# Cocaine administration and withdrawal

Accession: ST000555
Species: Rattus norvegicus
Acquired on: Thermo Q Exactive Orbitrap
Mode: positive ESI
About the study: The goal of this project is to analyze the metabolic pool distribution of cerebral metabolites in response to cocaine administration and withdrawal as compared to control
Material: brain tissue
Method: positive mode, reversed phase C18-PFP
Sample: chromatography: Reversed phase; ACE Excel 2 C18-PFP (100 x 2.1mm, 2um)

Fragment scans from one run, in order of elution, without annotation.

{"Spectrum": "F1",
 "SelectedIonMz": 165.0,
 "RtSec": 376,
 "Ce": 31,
 "mz": [118.0, 132.0, 133.0, 134.0],
 "height": [13.6, 62.8, 100.0, 35.3]}

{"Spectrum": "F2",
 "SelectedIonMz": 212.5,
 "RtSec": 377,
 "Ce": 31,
 "mz": [166.1, 167.1, 169.0, 180.0, 181.0, 182.0, 184.0, 185.1, 194.3, 195.0],
 "height": [40.7, 24.4, 20.2, 43.0, 44.1, 19.2, 23.0, 16.2, 51.7, 100.0]}

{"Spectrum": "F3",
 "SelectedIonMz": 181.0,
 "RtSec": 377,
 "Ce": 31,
 "mz": [133.2, 134.2, 135.1, 148.9, 163.1],
 "height": [39.3, 64.3, 15.9, 100.0, 5.2]}

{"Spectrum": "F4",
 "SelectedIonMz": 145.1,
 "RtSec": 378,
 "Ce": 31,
 "mz": [85.1, 99.1, 101.1, 127.0],
 "height": [34.7, 22.6, 5.2, 100.0]}

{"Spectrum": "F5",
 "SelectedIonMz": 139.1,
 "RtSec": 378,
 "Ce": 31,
 "mz": [107.0, 121.1, 125.0, 139.0],
 "height": [59.8, 100.0, 12.8, 11.5]}

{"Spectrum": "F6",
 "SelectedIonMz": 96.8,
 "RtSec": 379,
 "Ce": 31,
 "mz": [55.3, 67.7, 69.3, 79.1],
 "height": [20.4, 13.1, 67.8, 100.0]}

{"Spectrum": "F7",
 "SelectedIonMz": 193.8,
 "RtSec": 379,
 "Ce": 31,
 "mz": [147.0, 149.1, 161.0, 162.0, 163.1, 164.4, 165.1, 166.1, 175.1, 176.1],
 "height": [57.9, 100.0, 31.5, 80.6, 21.1, 21.6, 43.0, 11.4, 77.0, 17.2]}

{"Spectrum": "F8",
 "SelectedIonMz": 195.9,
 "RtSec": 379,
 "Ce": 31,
 "mz": [164.1],
 "height": [100.0]}

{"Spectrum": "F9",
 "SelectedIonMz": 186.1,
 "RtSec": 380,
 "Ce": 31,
 "mz": [110.1, 126.1, 139.1, 143.0, 153.9, 157.1, 167.0, 168.1, 169.1, 170.0],
 "height": [36.8, 9.8, 6.5, 6.1, 100.0, 8.4, 36.5, 11.7, 22.1, 7.0]}

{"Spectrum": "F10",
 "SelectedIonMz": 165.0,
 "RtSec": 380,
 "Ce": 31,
 "mz": [118.0, 132.0, 133.0, 134.0],
 "height": [14.7, 67.6, 100.0, 38.9]}

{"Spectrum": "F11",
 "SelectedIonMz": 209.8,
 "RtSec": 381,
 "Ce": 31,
 "mz": [139.1, 163.1, 164.0, 167.1, 176.9, 177.9, 180.0, 182.0, 191.0, 192.1],
 "height": [9.5, 6.6, 8.9, 10.6, 12.3, 100.0, 6.9, 5.6, 8.3, 7.5]}

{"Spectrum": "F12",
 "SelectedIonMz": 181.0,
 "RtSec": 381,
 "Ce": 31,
 "mz": [105.0, 133.1, 134.1, 135.1, 149.0, 152.1, 162.1, 163.1],
 "height": [4.8, 34.3, 60.8, 16.4, 100.0, 4.2, 4.9, 8.8]}
